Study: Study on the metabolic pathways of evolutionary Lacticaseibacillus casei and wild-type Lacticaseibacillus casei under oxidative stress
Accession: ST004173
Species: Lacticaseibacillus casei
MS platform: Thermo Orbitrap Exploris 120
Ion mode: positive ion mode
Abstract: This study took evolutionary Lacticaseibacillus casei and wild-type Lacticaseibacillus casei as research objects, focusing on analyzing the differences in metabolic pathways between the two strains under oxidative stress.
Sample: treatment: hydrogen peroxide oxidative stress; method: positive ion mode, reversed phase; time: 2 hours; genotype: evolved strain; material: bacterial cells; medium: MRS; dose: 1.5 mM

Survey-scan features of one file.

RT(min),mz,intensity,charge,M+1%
1.06,424.1713,2.2e6,-,-
1.06,180.1237,2.1e6,-,-
1.06,447.2195,1.9e6,-,-
1.06,442.1645,1.9e6,-,-
1.06,242.1132,1.8e6,-,-
1.07,147.0440,5.9e6,-,-
1.07,412.1712,5.3e6,1,17
1.07,119.0491,4.7e6,-,-
1.07,183.0786,4.0e6,-,-
1.07,317.4943,2.4e6,3,52
1.07,333.1769,2.3e6,1,23
1.07,319.1608,2.3e6,-,-
1.07,391.5266,2.2e6,-,-
1.07,123.0440,1.0e7,1,10
1.07,315.6549,6.7e6,-,-
1.07,334.1608,6.0e6,1,10
1.07,689.2735,5.9e6,1,32
1.07,231.0975,3.7e6,-,-
1.07,102.1025,2.2e6,-,-
1.07,363.1551,1.8e6,-,-
1.08,440.1662,6.4e6,1,35
1.08,201.6265,5.0e6,-,-
1.08,188.1156,3.4e6,-,-
1.08,542.2570,3.2e6,1,17
1.08,194.1389,3.1e6,-,-
1.08,252.0726,2.5e6,-,-
1.08,99.5122,2.3e6,-,-
1.08,90.5258,2.3e6,-,-
1.08,322.1874,2.3e6,-,-
1.08,113.9637,2.3e6,-,-
1.08,429.2088,2.1e6,1,40
1.08,290.1347,2.0e6,-,-
1.08,417.2454,1.9e6,-,-
1.08,183.0768,1.9e6,-,-
1.08,258.1446,1.8e6,-,-
1.08,372.1876,1.0e7,1,15
1.08,306.1660,7.1e6,1,25
1.08,173.1158,4.5e6,-,-
1.08,161.5972,4.2e6,-,-
1.08,361.1717,3.4e6,-,-
1.08,489.2304,2.6e6,-,-
1.08,201.0868,2.5e6,-,-
1.08,230.1023,2.0e6,-,-
1.08,331.2339,1.8e6,-,-
1.08,515.2456,1.8e6,-,-
1.09,232.1290,6.7e6,1,16
1.09,300.1441,4.7e6,-,-
1.09,279.1372,4.0e6,-,-
1.09,345.2245,3.7e6,-,-
1.09,176.0917,3.4e6,-,-
1.09,286.1508,3.0e6,-,-
1.09,288.2030,2.8e6,-,-
1.09,422.2140,2.6e6,1,29
1.09,329.1817,2.3e6,-,-
1.09,242.1861,1.8e6,-,-
1.09,259.0923,1.1e7,1,14
1.09,318.1659,7.4e6,1,10
1.09,110.0200,7.1e6,-,-
1.09,334.6772,4.6e6,2,34
1.09,320.1817,3.0e6,-,-
1.09,317.2183,2.1e6,-,-
1.09,270.1923,1.8e6,-,-
1.10,490.2143,1.3e7,1,24
1.10,577.2463,1.0e7,1,24
1.10,364.0652,8.1e6,1,13
1.10,299.1714,6.0e6,2,33
1.10,209.1281,5.8e6,-,-
1.10,428.2615,5.8e6,1,18
1.10,270.1559,4.6e6,-,-
1.10,111.0202,4.5e6,-,-
1.10,348.1766,3.8e6,-,-
1.10,329.1932,3.8e6,-,-
1.10,289.1507,3.4e6,-,-
1.10,327.1662,3.4e6,-,-
1.10,388.2071,3.2e6,-,-
1.10,159.1128,2.8e6,-,-
1.10,181.1259,2.4e6,-,-
1.10,175.0865,2.4e6,-,-
1.10,381.1868,2.4e6,-,-
1.10,351.1761,2.2e6,-,-
1.10,180.1361,1.9e6,-,-
1.10,646.2679,1.9e6,-,-
1.10,290.1709,8.1e6,1,15
1.10,402.1983,7.5e6,1,19
1.10,107.5993,6.8e6,-,-
1.10,357.1766,5.9e6,1,15
1.10,345.1767,5.5e6,1,25
1.10,202.6231,5.4e6,-,-
1.10,171.0763,3.6e6,-,-
1.10,388.1828,3.5e6,-,-
1.10,130.6021,3.3e6,-,-
1.10,345.2127,2.2e6,-,-
1.10,225.0869,2.1e6,-,-
1.10,376.1710,2.1e6,-,-
1.10,631.2693,1.8e6,-,-
1.10,187.6234,1.8e6,-,-
1.11,243.0974,1.3e7,1,9
1.11,422.2495,5.0e6,1,23
1.11,479.2224,1.9e6,2,56
1.11,390.1869,1.8e6,-,-
1.11,311.1236,4.8e6,1,22
1.11,434.7169,4.7e6,2,48
1.12,152.0566,1.2e7,-,-
1.12,276.1550,7.8e6,1,15
1.12,414.1981,7.8e6,1,17
1.12,406.2062,7.1e6,2,51
1.12,129.1022,1.0e7,-,-
1.12,157.0971,3.9e6,-,-
1.12,561.2514,2.9e6,-,-
1.12,304.1865,1.8e6,-,-
1.12,138.0913,1.2e7,1,8
1.12,641.3359,6.8e6,1,25
1.12,272.1603,6.5e6,1,14
1.12,400.1824,6.4e6,1,24
1.12,406.1718,6.3e6,1,20
1.12,552.1793,4.3e6,-,-
1.12,443.1881,3.7e6,1,23
1.12,355.1974,3.4e6,-,-
1.12,337.1604,3.4e6,1,19
1.12,143.0813,3.2e6,-,-
1.12,495.2658,2.6e6,1,23
1.12,209.6364,2.5e6,-,-
1.12,487.2141,2.0e6,-,-
1.12,80.0494,1.8e6,-,-
1.13,537.1685,1.0e7,1,23
1.13,248.1369,4.4e6,2,34
1.14,607.7729,3.2e6,2,62
1.14,359.1708,3.0e6,2,54
1.14,320.1815,2.9e6,-,-
1.14,213.9795,2.5e6,-,-
1.14,258.1085,1.7e6,-,-
1.15,347.1924,7.2e6,1,16
1.15,201.6264,1.9e6,-,-
1.15,317.1820,4.2e6,1,13
1.15,361.1716,4.2e6,-,-
1.15,132.0656,3.7e6,-,-
1.15,392.2031,3.3e6,2,42
1.15,364.1614,3.2e6,1,22
1.15,215.1025,2.0e6,-,-
1.15,191.1102,2.0e6,-,-
1.16,201.0868,1.3e7,1,10
1.16,98.5119,1.0e7,-,-
1.16,264.6604,9.7e6,2,24
1.16,81.5206,6.2e6,-,-
1.16,288.2028,4.6e6,1,12
1.16,219.1106,4.6e6,2,15
1.16,286.1508,4.1e6,-,-
1.16,228.1159,3.3e6,-,-
1.16,186.9560,3.1e6,-,-
1.16,90.5258,3.0e6,-,-
1.16,317.2181,2.9e6,1,21
1.16,183.6103,2.7e6,-,-
1.16,687.2939,2.1e6,1,36
1.16,253.1183,1.9e6,-,-
1.16,408.2339,1.9e6,-,-
1.16,260.1603,1.2e7,1,15
1.16,86.0600,7.8e6,-,-
1.16,159.1127,6.4e6,2,13
1.16,374.6895,5.8e6,2,50
1.16,290.1709,5.0e6,1,12
1.16,111.0202,4.3e6,-,-
1.16,237.1344,2.8e6,-,-
1.16,188.1154,2.4e6,-,-
1.16,230.1381,1.8e6,-,-
1.16,136.0756,1.7e6,-,-
1.17,230.1134,9.7e6,1,12
1.17,110.0199,8.6e6,-,-
1.17,456.2071,2.8e6,-,-
1.17,528.3137,2.7e6,1,25
1.17,258.1334,2.3e6,-,-
1.17,358.6821,1.9e6,-,-
1.17,332.1813,4.4e6,-,-
1.17,314.1586,2.3e6,-,-
1.18,343.1975,4.4e6,1,23
1.18,393.1794,2.3e6,-,-
1.18,292.1653,3.5e6,-,-
1.18,87.1025,1.7e6,-,-
1.19,578.2967,3.2e6,1,30
1.19,190.1073,2.8e6,-,-
1.19,87.0934,2.7e6,-,-
1.19,447.2025,2.2e6,-,-
1.19,230.1022,2.1e6,-,-
1.19,348.1763,2.1e6,-,-
1.19,133.0988,1.1e7,-,-
1.19,448.2101,3.5e6,1,23
1.19,232.0264,2.7e6,-,-
1.20,487.2509,2.8e6,-,-
1.20,204.0865,1.8e6,-,-
1.20,389.2028,3.5e6,-,-
1.21,301.1293,3.2e6,-,-
1.21,342.1766,1.7e6,-,-
1.21,228.1705,7.4e6,1,14
1.21,387.6907,1.8e6,-,-
1.22,361.1717,6.6e6,1,18
1.22,199.1076,5.0e6,-,-
1.22,306.1659,3.2e6,1,12
1.22,250.1528,2.1e6,2,38
1.23,313.1743,7.6e6,2,29
1.24,232.1290,5.3e6,1,11
1.24,233.1131,4.3e6,1,14
1.24,205.1181,3.7e6,-,-
1.24,127.0502,2.3e6,-,-
1.24,98.5120,1.3e7,-,-
1.24,132.0966,3.0e6,-,-
1.24,88.5090,2.4e6,-,-
1.24,320.1452,2.3e6,-,-
1.24,219.1338,2.2e6,-,-
1.25,230.1134,1.2e7,1,10
1.25,333.1764,2.3e6,-,-
1.26,290.1710,5.5e6,1,14
1.26,573.2512,3.9e6,1,30
1.26,98.9841,2.2e6,-,-
1.26,383.2037,4.1e6,-,-
1.26,347.1925,2.5e6,1,19
1.26,173.1283,2.4e6,2,24
1.26,615.2733,1.8e6,1,29
1.27,222.6443,2.1e6,-,-
1.27,348.1764,2.0e6,-,-
1.27,473.7148,7.7e6,2,48
1.27,345.2496,3.0e6,1,18
1.27,86.0601,5.5e6,-,-
1.27,88.0757,4.3e6,-,-
1.27,146.0812,3.6e6,-,-
1.27,262.1396,2.4e6,-,-
1.28,141.9586,6.4e6,1,4
1.28,246.2063,4.5e6,1,15
1.28,487.2149,2.7e6,1,25
1.28,542.2569,2.7e6,1,15
1.28,320.1820,2.6e6,1,21
1.28,371.1562,2.4e6,1,21
1.28,184.9855,1.9e6,-,-
1.28,430.1986,3.0e6,2,41
1.28,300.0039,2.5e6,1,15
1.28,255.0062,2.5e6,-,-
1.29,296.0328,9.9e6,1,14
1.29,485.2354,4.3e6,1,25
1.29,568.2725,3.8e6,1,30
1.29,187.1077,2.3e6,-,-
1.29,423.1954,2.2e6,-,-
1.29,332.1815,8.2e6,1,11
1.29,427.7092,7.7e6,-,-
1.29,246.1448,5.7e6,1,11
1.29,260.1605,2.9e6,1,18
1.29,264.1441,2.7e6,1,15
1.30,274.1761,7.7e6,1,11
1.30,341.1819,2.0e6,-,-
1.31,303.1663,1.1e7,1,15
1.31,428.2114,4.0e6,-,-
1.31,558.2518,3.4e6,1,24
1.31,331.1977,2.9e6,1,15
1.32,318.1660,3.8e6,1,13
1.32,284.6398,1.9e6,-,-
1.32,276.1552,5.5e6,1,12
1.32,282.1910,2.1e6,-,-
1.33,151.0965,7.7e6,1,6
1.33,90.5069,3.8e6,-,-
1.33,196.1542,2.1e6,-,-
1.33,371.2402,1.9e6,1,24
1.33,168.1230,1.7e6,-,-
1.34,190.1073,1.0e7,1,9
1.34,173.0783,2.9e6,-,-
1.34,385.1955,1.2e7,2,37
1.34,526.2622,1.7e6,-,-
1.35,361.1718,2.6e6,1,25
1.35,110.0200,1.1e7,-,-
1.35,76.0394,2.2e6,-,-
1.35,436.6901,2.2e6,2,41
1.35,112.0179,2.0e6,-,-
1.36,306.1660,5.4e6,1,13
1.36,357.2132,4.8e6,1,17
1.36,195.1231,2.8e6,2,18
1.36,214.1186,2.0e6,-,-
1.37,280.1293,2.2e6,1,16
1.37,345.2131,1.8e6,1,15
1.37,320.1716,3.9e6,-,-
1.37,99.5122,2.8e6,-,-
1.37,530.2572,1.9e6,1,18
1.38,111.0202,4.9e6,-,-
1.38,90.5069,4.3e6,-,-
1.39,187.1440,2.4e6,-,-
1.39,348.1765,2.0e6,1,13
1.40,203.1390,6.4e6,1,10
1.40,440.2253,5.1e6,1,22
1.40,600.2623,2.4e6,-,-
1.40,228.1706,1.9e6,-,-
1.41,297.1016,8.4e6,1,13
1.41,144.0655,2.0e6,-,-
1.41,118.0862,1.0e7,-,-
1.41,304.1503,5.1e6,1,15
1.41,423.1972,2.3e6,-,-
1.41,365.1920,2.2e6,-,-
1.42,630.2729,2.4e6,-,-
1.42,544.2441,1.8e6,1,20
1.43,587.2609,4.7e6,-,-
1.43,272.1240,3.3e6,-,-
1.43,543.2409,6.7e6,-,-
1.43,269.1131,3.4e6,1,16
1.44,313.6482,3.0e6,2,31
1.44,412.7167,1.9e6,2,39
1.45,588.2633,3.8e6,-,-
1.45,263.1732,2.2e6,-,-
1.46,213.0869,9.0e6,1,11
1.46,473.2354,7.3e6,1,22
1.46,88.5091,3.0e6,-,-
1.46,90.0084,2.8e6,-,-
1.46,195.0763,2.4e6,1,12
1.46,233.1131,2.1e6,1,13
1.46,91.5046,1.9e6,-,-
1.47,290.1346,8.5e6,1,11
1.48,110.0200,9.9e6,-,-
1.48,351.1761,2.2e6,1,20
1.48,359.1926,1.8e6,-,-
1.49,278.6636,1.2e7,2,28
1.49,296.1240,2.9e6,1,13
1.49,335.6431,3.2e6,2,29
1.49,246.2063,3.0e6,1,16
1.49,245.0953,4.1e6,1,10
1.50,276.1553,2.6e6,-,-
1.50,337.1605,1.9e6,1,15
1.51,199.9878,1.9e6,-,-
1.52,375.1875,2.7e6,1,18
1.53,294.1812,2.0e6,1,12
1.54,345.2132,3.9e6,1,14
1.54,346.1973,3.6e6,1,12
1.54,219.6152,1.9e6,2,24
1.56,253.1182,5.8e6,1,13
1.56,443.2249,2.9e6,1,21
1.57,110.0200,9.4e6,-,-
1.58,256.1767,6.9e6,1,13
1.58,631.2758,1.8e6,-,-
1.59,430.2297,2.0e6,1,23
1.59,317.1820,3.8e6,1,16
1.59,400.2191,2.7e6,1,22
1.60,98.5120,1.3e7,-,-
1.60,110.0200,9.3e6,-,-
1.60,401.6881,3.0e6,-,-
1.60,144.0478,2.0e6,-,-
1.60,334.1609,2.9e6,-,-
1.61,226.1186,1.9e6,1,9
1.62,348.1766,1.8e6,-,-
1.63,531.2411,9.2e6,1,24
1.63,304.1504,3.7e6,1,15
1.64,118.0863,8.4e6,-,-
1.64,98.5120,1.3e7,-,-
1.66,110.0200,1.1e7,-,-
1.66,118.0862,9.2e6,-,-
1.66,182.0812,7.6e6,1,10
1.66,141.9586,6.7e6,1,3
1.66,186.9562,5.7e6,-,-
1.66,182.9851,7.6e6,-,-
1.66,283.1288,5.0e6,1,12
1.66,113.9637,3.2e6,-,-
1.66,260.1605,2.1e6,1,10
1.66,318.1660,2.0e6,-,-
1.66,154.9902,1.8e6,-,-
1.67,294.1449,3.8e6,1,16
1.68,385.2197,1.7e6,1,23
1.71,485.2355,3.8e6,-,-
1.71,276.1554,3.1e6,1,12
1.71,256.1765,1.7e6,1,12
1.71,480.2251,5.5e6,2,49
1.71,332.1816,2.0e6,1,9
1.72,215.1390,1.0e7,1,11
1.72,99.0441,3.6e6,1,6
1.72,212.0004,2.4e6,1,8
1.72,351.1760,1.8e6,1,21
1.72,343.1976,3.1e6,1,18
1.73,297.1083,1.8e6,-,-
1.75,110.0200,1.0e7,-,-
1.75,141.9586,6.5e6,-,-
1.76,158.9613,9.9e6,-,-
1.76,247.1288,6.5e6,1,11
1.78,157.0971,3.7e6,1,8
1.78,267.1339,3.1e6,1,17
1.78,347.1925,7.6e6,1,17
1.80,98.5120,1.3e7,-,-
1.80,110.0200,9.3e6,-,-
1.82,199.1077,4.2e6,1,9
1.83,329.1820,9.7e6,1,13
1.83,276.1554,3.5e6,1,13
1.83,416.1959,2.6e6,-,-
1.83,345.2247,1.9e6,1,12
1.84,290.1711,4.0e6,1,13
1.85,281.1132,4.5e6,-,-
1.85,253.1295,4.2e6,-,-
1.85,209.1264,1.8e6,-,-
1.86,499.2514,2.2e6,1,23
1.87,366.2136,3.4e6,1,21
1.87,282.1195,2.7e6,1,10
1.87,199.1133,2.2e6,2,19
1.88,470.7373,5.1e6,1,7
1.88,260.1605,7.0e6,1,12
1.90,348.1766,2.6e6,1,15
1.90,470.2358,1.1e7,1,14
1.90,568.2727,1.8e6,-,-
1.93,359.2289,3.3e6,1,16
1.93,110.0200,9.9e6,-,-
1.94,376.1017,3.1e6,1,14
1.95,288.1918,6.7e6,1,14
1.95,318.1660,3.5e6,1,16
